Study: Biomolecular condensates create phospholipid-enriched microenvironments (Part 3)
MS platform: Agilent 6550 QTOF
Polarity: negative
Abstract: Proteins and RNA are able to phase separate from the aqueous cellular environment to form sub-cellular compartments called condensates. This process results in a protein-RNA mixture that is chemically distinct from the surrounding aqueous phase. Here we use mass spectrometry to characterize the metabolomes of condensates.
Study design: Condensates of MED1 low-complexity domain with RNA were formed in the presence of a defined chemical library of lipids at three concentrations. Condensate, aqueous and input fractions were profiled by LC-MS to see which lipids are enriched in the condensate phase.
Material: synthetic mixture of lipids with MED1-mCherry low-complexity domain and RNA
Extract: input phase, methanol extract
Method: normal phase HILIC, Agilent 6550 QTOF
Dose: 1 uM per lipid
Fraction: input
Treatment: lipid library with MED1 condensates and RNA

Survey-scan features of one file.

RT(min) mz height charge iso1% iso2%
10.39 171.069 6.0e4 - - -
10.39 115.921 5.3e4 - - -
10.39 172.958 5.1e4 - - -
10.39 307.102 4.1e4 - - -
10.40 293.176 3.9e4 - - -
10.47 935.184 4.3e4 - - -
10.50 329.031 5.8e5 1 11 -
10.52 659.068 6.1e4 - - -
10.55 621.122 6.0e5 1 22 6
10.55 951.160 3.4e5 1 34 11
10.55 164.012 3.1e5 2 12 -
10.55 1281.196 6.4e4 1 48 -
10.58 913.213 6.8e5 1 36 11
10.75 605.156 1.9e5 1 23 -
10.77 294.091 1.0e5 - - -
10.78 289.297 1.2e5 - - -
10.82 291.086 2.5e7 1 27 5
10.83 145.039 5.3e5 - - -
10.83 247.094 1.7e5 - - -
10.83 123.044 1.1e5 - - -
10.83 145.541 6.5e4 - - -
10.91 318.858 5.2e4 - - -
10.93 329.031 3.3e5 - - -
10.93 855.206 5.8e4 - - -
10.95 233.079 4.6e5 1 9 -
10.95 215.068 4.2e5 1 10 -
11.00 123.969 1.0e5 - - -
11.00 124.966 7.5e4 - - -
11.00 313.065 4.9e4 - - -
11.03 122.970 2.2e6 - - -
11.03 176.949 5.9e4 - - -
11.03 262.910 4.8e4 - - -
11.03 322.877 4.0e4 - - -
11.03 174.953 4.0e4 - - -
11.06 320.881 7.3e4 - - -
11.08 98.972 1.4e5 - - -
11.08 240.908 8.0e4 - - -
11.08 100.968 6.6e4 - - -
11.16 180.941 2.0e5 - - -
11.18 178.945 6.4e4 - - -
11.18 238.912 4.4e4 - - -
11.20 286.911 4.9e4 - - -
11.25 284.915 1.0e5 - - -
11.46 605.156 1.9e5 1 24 -
11.48 415.063 4.1e4 - - -
11.54 204.942 5.4e4 - - -
11.66 248.973 1.7e5 - - -
11.73 115.921 4.0e4 - - -
11.74 202.946 2.2e5 - - -
11.74 255.233 5.7e4 - - -
11.74 117.020 4.2e4 - - -
11.78 428.169 5.1e4 - - -
11.81 389.050 5.8e4 - - -
11.82 201.950 4.5e4 - - -
11.88 283.264 4.8e4 - - -
11.88 216.962 4.8e4 - - -
12.04 292.155 1.8e5 - - -
12.07 175.073 2.8e5 - - -
12.09 157.062 8.4e4 - - -
12.24 391.009 1.0e5 - - -
12.26 292.156 1.8e5 - - -
12.47 289.273 4.4e4 - - -
13.03 369.061 1.3e5 - - -
13.08 289.280 4.8e4 - - -
13.53 351.050 1.5e5 - - -
13.61 289.274 5.0e4 - - -
13.78 473.034 5.2e4 - - -
14.47 289.274 5.2e4 - - -
14.59 389.051 6.7e4 - - -
14.97 292.156 2.1e5 - - -
15.07 289.281 5.2e4 - - -
16.11 315.042 2.5e5 - - -
16.18 194.906 4.7e4 - - -
16.26 292.156 2.0e5 - - -
16.32 605.156 4.6e4 - - -
16.61 350.914 4.1e4 - - -
16.66 336.899 5.1e4 - - -
16.67 380.906 4.1e4 - - -
16.75 262.069 4.9e4 - - -
16.84 273.073 9.4e4 - - -
16.84 289.277 4.2e4 - - -
17.00 305.100 5.6e6 1 11 2
17.09 290.100 1.6e5 - - -
17.20 319.115 1.5e5 1 14 -
17.22 343.996 3.8e6 1 12 2
17.22 342.000 2.2e5 1 14 -
17.25 293.176 1.4e5 - - -
17.27 171.067 2.0e5 - - -
17.33 208.935 5.0e4 - - -
17.35 483.136 7.8e4 1 28 16
17.35 174.955 4.6e4 - - -
17.37 117.019 2.0e5 1 6 -
17.37 232.925 8.8e4 - - -
17.42 61.988 6.2e4 - - -
17.91 239.129 5.7e4 - - -
17.91 176.984 4.3e4 - - -
18.06 335.047 1.4e5 1 13 -
18.09 439.032 5.0e4 1 17 -
18.13 142.021 2.6e5 - - -
18.13 143.022 5.2e4 - - -
